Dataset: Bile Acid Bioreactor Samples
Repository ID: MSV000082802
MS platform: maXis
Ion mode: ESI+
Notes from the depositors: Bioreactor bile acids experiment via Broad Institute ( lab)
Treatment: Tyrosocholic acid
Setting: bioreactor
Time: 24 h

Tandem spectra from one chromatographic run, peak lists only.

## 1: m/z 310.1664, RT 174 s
84.081 (12), 104.052 (26), 120.081 (21), 129.102 (17), 130.086 (23), 147.113 (54), 148.115 (3), 209.128 (4), 217.134 (45), 218.136 (8), 226.155 (20), 227.142 (3), 244.165 (100), 245.127 (9), 245.168 (13), 300.171 (10)

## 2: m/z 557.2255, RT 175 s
102.056 (4), 104.056 (3), 118.089 (4), 120.082 (4), 128.106 (4), 136.073 (8), 137.081 (3), 148.062 (3), 155.080 (3), 171.078 (4), 173.130 (58), 201.085 (4), 201.122 (23), 203.105 (5), 215.137 (4), 227.106 (4), 229.116 (9), 230.117 (12), 231.097 (4), 243.138 (3), 244.128 (4), 245.114 (100), 246.116 (16), 247.073 (3), 247.121 (3), 283.144 (13), 284.170 (3), 311.136 (5), 312.148 (3), 316.145 (4), 330.111 (3), 357.210 (5), 376.113 (5), 421.147 (5), 538.214 (3)

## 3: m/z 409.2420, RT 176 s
83.059 (12), 86.060 (4), 98.062 (4), 108.081 (3), 112.112 (9), 120.081 (3), 132.078 (4), 139.123 (100), 140.127 (8), 141.101 (3), 142.053 (3), 153.102 (33), 154.103 (4), 167.118 (22), 168.121 (5), 169.134 (13), 181.096 (9), 183.153 (7), 195.113 (36), 196.125 (3), 197.126 (7), 198.112 (4), 209.125 (3), 213.121 (4), 215.138 (26), 216.123 (4), 217.121 (7), 230.141 (3), 244.132 (3), 298.174 (6), 311.196 (3)

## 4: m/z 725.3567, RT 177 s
147.080 (5), 217.121 (13), 224.099 (4), 230.112 (23), 244.095 (6), 244.131 (10), 270.137 (5), 275.135 (4), 279.127 (4), 308.089 (4), 314.171 (100), 314.217 (6), 315.180 (14), 330.261 (4), 331.155 (7), 397.202 (5), 415.250 (4), 424.183 (5), 428.214 (10), 429.224 (4), 453.198 (4), 454.691 (4), 524.304 (7), 564.226 (5), 579.294 (4), 610.560 (5), 619.325 (15), 620.345 (4), 622.034 (20), 679.727 (5), 707.399 (4), 722.315 (6), 722.368 (10), 723.301 (5), 723.352 (8), 725.356 (16)

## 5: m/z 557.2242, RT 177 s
86.097 (3), 136.075 (3), 163.058 (3), 173.128 (17), 197.127 (4), 201.127 (5), 211.147 (10), 215.138 (4), 219.129 (3), 227.101 (9), 230.115 (11), 244.126 (8), 245.113 (100), 246.115 (14), 247.125 (4), 283.145 (16), 315.177 (4), 316.165 (4), 341.187 (4), 401.208 (4), 409.180 (4), 453.205 (4), 555.251 (3)

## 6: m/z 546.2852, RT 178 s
110.071 (4), 116.070 (7), 128.110 (7), 136.076 (14), 137.074 (5), 143.116 (13), 153.066 (5), 154.084 (6), 157.095 (5), 159.091 (12), 171.076 (11), 173.134 (6), 183.150 (66), 195.117 (4), 197.093 (21), 198.096 (5), 203.139 (7), 211.145 (18), 213.123 (9), 215.140 (36), 217.079 (5), 219.081 (9), 233.129 (100), 234.131 (9), 244.100 (5), 244.127 (5), 245.110 (13), 247.077 (4), 261.124 (38), 262.127 (6), 272.159 (6), 279.134 (17), 300.191 (13), 326.134 (6), 344.130 (8), 376.190 (9)

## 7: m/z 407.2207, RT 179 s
116.070 (7), 130.047 (8), 139.123 (19), 141.068 (6), 147.078 (13), 159.076 (26), 169.129 (7), 183.149 (72), 184.151 (6), 187.071 (33), 195.111 (7), 197.131 (12), 199.109 (12), 211.144 (44), 213.085 (8), 215.141 (17), 217.118 (100), 218.122 (7), 227.105 (8), 231.093 (9), 241.120 (11), 244.128 (19), 245.139 (7), 256.132 (6), 268.167 (11), 284.123 (12), 286.141 (12), 291.172 (6), 294.183 (16), 295.184 (6), 311.193 (11), 312.193 (29), 318.165 (7), 339.190 (11), 359.192 (19), 383.193 (12)

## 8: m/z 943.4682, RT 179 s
186.121 (4), 211.141 (5), 230.114 (18), 245.109 (4), 284.122 (25), 285.128 (8), 301.157 (3), 311.173 (7), 314.172 (4), 329.184 (8), 342.190 (3), 369.219 (5), 397.209 (27), 398.206 (5), 496.278 (18), 497.233 (8), 498.263 (4), 499.234 (3), 528.300 (3), 593.301 (4), 610.322 (22), 611.324 (5), 625.320 (8), 626.323 (6), 709.392 (17), 710.387 (8), 730.360 (100), 731.362 (32), 732.380 (4), 838.428 (7), 839.430 (4), 925.460 (3), 943.472 (81)

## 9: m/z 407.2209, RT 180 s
86.096 (10), 120.067 (8), 141.066 (7), 147.076 (9), 159.077 (21), 169.132 (13), 183.150 (59), 184.157 (12), 187.072 (27), 197.128 (9), 199.108 (12), 211.143 (70), 213.089 (10), 215.138 (24), 217.117 (100), 218.123 (9), 227.108 (15), 244.129 (19), 256.131 (9), 262.138 (15), 263.173 (15), 284.123 (16), 286.139 (9), 288.124 (9), 293.184 (20), 294.181 (18), 298.176 (7), 311.202 (8), 312.194 (37), 322.190 (7), 356.198 (8), 357.198 (14), 359.192 (12), 383.195 (12), 388.213 (7), 397.201 (7)

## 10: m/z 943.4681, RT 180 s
155.083 (5), 183.150 (6), 211.145 (4), 214.116 (7), 217.133 (4), 230.113 (21), 259.093 (5), 284.128 (32), 311.170 (6), 314.164 (4), 330.178 (4), 342.201 (7), 369.212 (4), 376.185 (9), 383.192 (4), 397.208 (41), 398.217 (6), 427.263 (6), 496.275 (23), 497.234 (11), 497.283 (9), 594.298 (8), 610.318 (26), 611.315 (10), 625.318 (15), 626.326 (5), 709.386 (13), 710.387 (8), 730.355 (95), 731.362 (40), 732.369 (12), 838.421 (13), 839.437 (7), 840.432 (4), 941.428 (4), 943.468 (100)

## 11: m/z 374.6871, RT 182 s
84.080 (5), 102.053 (4), 104.053 (8), 120.082 (7), 122.060 (6), 129.102 (9), 130.087 (9), 140.071 (6), 147.113 (29), 167.081 (80), 168.083 (6), 185.092 (51), 186.096 (4), 215.085 (5), 217.134 (39), 218.135 (6), 226.156 (16), 233.095 (18), 244.166 (100), 245.128 (11), 245.170 (11)

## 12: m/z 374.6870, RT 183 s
84.081 (6), 104.056 (7), 120.080 (7), 122.062 (4), 129.102 (13), 130.087 (10), 139.086 (3), 140.070 (6), 147.113 (26), 148.114 (3), 167.082 (73), 168.065 (4), 168.086 (8), 185.093 (48), 195.079 (4), 209.127 (3), 215.083 (4), 217.133 (35), 226.155 (18), 233.098 (15), 244.165 (100), 245.128 (11), 245.168 (13)

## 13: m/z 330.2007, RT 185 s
82.065 (4), 86.097 (5), 98.060 (7), 98.091 (4), 100.116 (7), 108.078 (5), 110.099 (4), 111.079 (3), 118.088 (17), 125.112 (3), 128.107 (100), 129.108 (9), 137.104 (4), 139.121 (8), 147.078 (7), 148.086 (4), 153.105 (4), 157.139 (6), 167.064 (6), 171.112 (15), 172.119 (3), 181.100 (3), 217.118 (9)

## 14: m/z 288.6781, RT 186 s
84.078 (6), 93.043 (5), 95.060 (3), 104.054 (3), 110.072 (100), 111.073 (6), 116.071 (25), 117.073 (4), 123.089 (4), 128.107 (3), 129.071 (4), 134.092 (4), 138.067 (8), 140.037 (4), 142.053 (3), 170.065 (7), 178.133 (70), 179.138 (14), 198.059 (9), 206.127 (5), 223.156 (51), 224.142 (5), 234.127 (4), 251.147 (13), 252.150 (3)

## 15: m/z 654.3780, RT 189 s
86.096 (9), 126.055 (4), 136.074 (6), 147.078 (5), 169.133 (21), 183.145 (10), 185.161 (6), 197.128 (31), 200.141 (13), 211.145 (19), 213.159 (15), 217.118 (10), 227.100 (6), 228.134 (13), 229.154 (5), 230.116 (7), 230.156 (6), 233.147 (5), 244.129 (32), 245.114 (84), 246.117 (12), 263.139 (21), 280.130 (5), 308.201 (10), 310.213 (18), 312.194 (7), 314.169 (11), 325.187 (5), 330.202 (22), 381.291 (5), 409.271 (5), 427.254 (100), 428.257 (18), 429.265 (5), 441.233 (6), 556.269 (6)

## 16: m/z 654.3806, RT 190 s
169.133 (14), 183.147 (8), 185.164 (9), 195.112 (5), 197.131 (16), 200.138 (14), 211.146 (16), 212.146 (5), 213.160 (20), 215.140 (4), 217.125 (4), 227.102 (4), 228.136 (10), 229.154 (11), 230.110 (4), 244.130 (24), 245.113 (100), 246.117 (5), 263.142 (9), 308.197 (10), 310.210 (18), 311.217 (4), 312.195 (5), 314.172 (8), 325.186 (6), 326.208 (4), 330.202 (17), 331.206 (4), 373.158 (4), 409.243 (4), 410.281 (4), 427.254 (97), 428.258 (27), 429.258 (7), 441.233 (10), 556.271 (5)

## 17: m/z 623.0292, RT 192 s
244.130 (8), 289.942 (4), 331.953 (5), 341.186 (10), 342.184 (11), 351.960 (5), 393.969 (12), 413.976 (11), 415.969 (9), 455.986 (12), 475.993 (14), 477.989 (30), 478.988 (5), 540.006 (73), 541.007 (11), 558.016 (26), 623.033 (100)

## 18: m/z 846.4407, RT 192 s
212.101 (8), 213.084 (8), 229.154 (6), 230.114 (100), 231.114 (11), 316.186 (7), 329.183 (12), 351.154 (6), 356.217 (4), 357.224 (5), 369.163 (7), 387.175 (9), 434.229 (9), 446.225 (5), 464.241 (11), 465.244 (5), 482.247 (9), 500.261 (9), 527.278 (6), 528.283 (7), 533.293 (26), 534.303 (7), 545.292 (6), 563.308 (42), 564.305 (11), 581.307 (7), 582.318 (5), 599.327 (13), 617.340 (8), 762.392 (6), 774.400 (4), 792.411 (10), 828.440 (11), 829.434 (10), 830.446 (5), 846.448 (11)

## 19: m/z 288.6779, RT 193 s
86.096 (3), 93.044 (4), 95.060 (4), 110.071 (100), 111.074 (5), 116.070 (24), 178.134 (37), 179.136 (5), 206.128 (5), 223.155 (45), 224.158 (6), 251.151 (14)

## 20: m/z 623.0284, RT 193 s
244.129 (8), 269.940 (4), 274.932 (4), 290.927 (5), 331.955 (8), 341.182 (4), 351.956 (5), 353.956 (4), 393.971 (16), 413.975 (8), 415.972 (12), 455.986 (15), 457.985 (4), 475.994 (14), 477.991 (33), 540.005 (79), 541.014 (7), 558.017 (24), 623.031 (100)

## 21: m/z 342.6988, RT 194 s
86.096 (17), 87.055 (4), 102.053 (4), 133.063 (4), 183.150 (10), 185.166 (14), 197.126 (4), 211.144 (7), 213.088 (43), 214.149 (3), 215.138 (83), 216.141 (10), 225.121 (3), 229.157 (5), 230.114 (18), 231.121 (4), 243.135 (100), 244.137 (15)

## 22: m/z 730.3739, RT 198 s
102.054 (11), 155.081 (12), 171.116 (10), 186.123 (15), 217.133 (24), 218.135 (11), 229.154 (18), 230.113 (60), 242.153 (15), 243.136 (10), 244.125 (24), 245.114 (98), 246.130 (15), 284.126 (55), 285.130 (20), 286.169 (10), 316.150 (29), 317.154 (15), 331.163 (10), 341.184 (11), 358.210 (14), 369.217 (14), 380.224 (11), 397.206 (46), 398.215 (12), 458.276 (13), 472.245 (11), 486.268 (24), 487.278 (10), 489.241 (29), 514.288 (100), 515.294 (37), 516.306 (15), 560.273 (11), 561.272 (10), 730.377 (20)

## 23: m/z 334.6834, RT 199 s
86.096 (12), 98.023 (3), 115.089 (3), 125.071 (6), 141.101 (16), 150.058 (3), 156.102 (27), 167.082 (29), 183.114 (6), 183.149 (9), 184.109 (27), 185.110 (5), 195.076 (18), 201.124 (100), 202.124 (9), 212.104 (52), 213.103 (6), 229.117 (4), 229.155 (38), 230.157 (5), 239.137 (9), 263.139 (5), 264.135 (6), 309.145 (14), 310.148 (5), 326.172 (4)

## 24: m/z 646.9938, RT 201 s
181.098 (10), 187.106 (11), 211.140 (19), 212.142 (10), 213.089 (10), 217.082 (10), 217.138 (26), 226.116 (20), 229.158 (16), 230.114 (90), 234.109 (16), 244.130 (14), 245.127 (12), 266.123 (13), 285.135 (11), 288.191 (10), 314.167 (14), 323.173 (29), 331.159 (26), 340.133 (55), 343.202 (22), 358.140 (22), 399.166 (14), 425.221 (48), 426.224 (12), 428.215 (100), 429.217 (27), 447.222 (33), 448.227 (13), 453.216 (19), 471.223 (19), 510.246 (10), 628.318 (13), 644.010 (13), 644.307 (32), 645.324 (65)

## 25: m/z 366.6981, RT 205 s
84.082 (12), 102.059 (5), 104.054 (6), 120.080 (29), 121.084 (7), 122.064 (7), 129.105 (9), 130.085 (17), 131.087 (7), 147.113 (27), 167.082 (75), 168.088 (6), 181.096 (10), 182.081 (7), 197.126 (5), 199.109 (11), 209.094 (13), 215.082 (9), 215.131 (5), 217.134 (41), 218.140 (12), 221.100 (5), 226.155 (6), 227.116 (4), 227.141 (6), 233.165 (14), 244.167 (100), 245.126 (25), 245.163 (18), 261.158 (9), 281.162 (5), 294.138 (6), 295.147 (5), 308.154 (5), 322.177 (6), 360.191 (5)

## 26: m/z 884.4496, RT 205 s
173.134 (11), 185.125 (7), 186.121 (7), 217.120 (12), 229.098 (7), 230.114 (23), 234.111 (7), 244.129 (14), 326.201 (7), 327.168 (7), 342.180 (10), 344.190 (8), 356.159 (8), 440.254 (7), 441.241 (8), 471.222 (7), 472.243 (21), 498.289 (9), 504.233 (9), 516.277 (25), 517.289 (11), 521.265 (9), 522.279 (12), 530.688 (7), 594.381 (7), 597.272 (22), 643.321 (9), 682.362 (9), 710.357 (11), 710.378 (15), 711.354 (23), 716.382 (7), 717.389 (9), 732.649 (7), 767.368 (10), 884.452 (100)

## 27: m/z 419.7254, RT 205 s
133.063 (7), 138.130 (4), 155.082 (33), 156.083 (5), 183.149 (40), 184.149 (4), 213.087 (17), 217.133 (29), 218.136 (5), 224.139 (5), 230.114 (100), 231.116 (7), 240.173 (10), 245.129 (25), 246.128 (5), 252.134 (22), 253.137 (4), 269.164 (4), 285.193 (4), 337.223 (39), 338.228 (7), 365.219 (13), 366.221 (7), 371.217 (4), 399.202 (15), 400.205 (5)

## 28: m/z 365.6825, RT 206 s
84.078 (4), 86.099 (6), 104.054 (4), 116.070 (5), 120.081 (9), 122.060 (6), 129.101 (11), 130.087 (9), 147.112 (31), 148.113 (3), 151.087 (5), 167.082 (80), 168.085 (7), 183.114 (3), 209.130 (6), 215.083 (6), 217.134 (43), 218.138 (10), 221.103 (5), 226.154 (15), 229.155 (3), 230.155 (4), 233.163 (6), 238.129 (4), 244.165 (100), 245.130 (12), 245.170 (17), 257.097 (3), 262.164 (3), 289.130 (4)

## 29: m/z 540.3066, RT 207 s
86.096 (4), 141.101 (4), 155.117 (5), 183.112 (6), 200.139 (70), 201.141 (6), 215.139 (100), 216.141 (9), 228.133 (16), 308.195 (8), 316.188 (7), 325.188 (4), 409.247 (5), 537.301 (7)

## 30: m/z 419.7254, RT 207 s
84.080 (3), 116.071 (3), 133.061 (14), 155.082 (53), 156.085 (3), 183.076 (3), 183.149 (34), 184.152 (4), 195.113 (5), 211.146 (6), 213.087 (22), 214.085 (3), 217.133 (34), 218.137 (3), 224.135 (4), 229.152 (4), 230.113 (100), 231.116 (12), 240.173 (15), 245.127 (17), 246.134 (7), 252.135 (35), 253.146 (4), 284.138 (4), 285.200 (3), 302.151 (3), 337.225 (36), 338.225 (14), 365.220 (25), 366.219 (4), 371.211 (5), 399.202 (14), 400.205 (7)
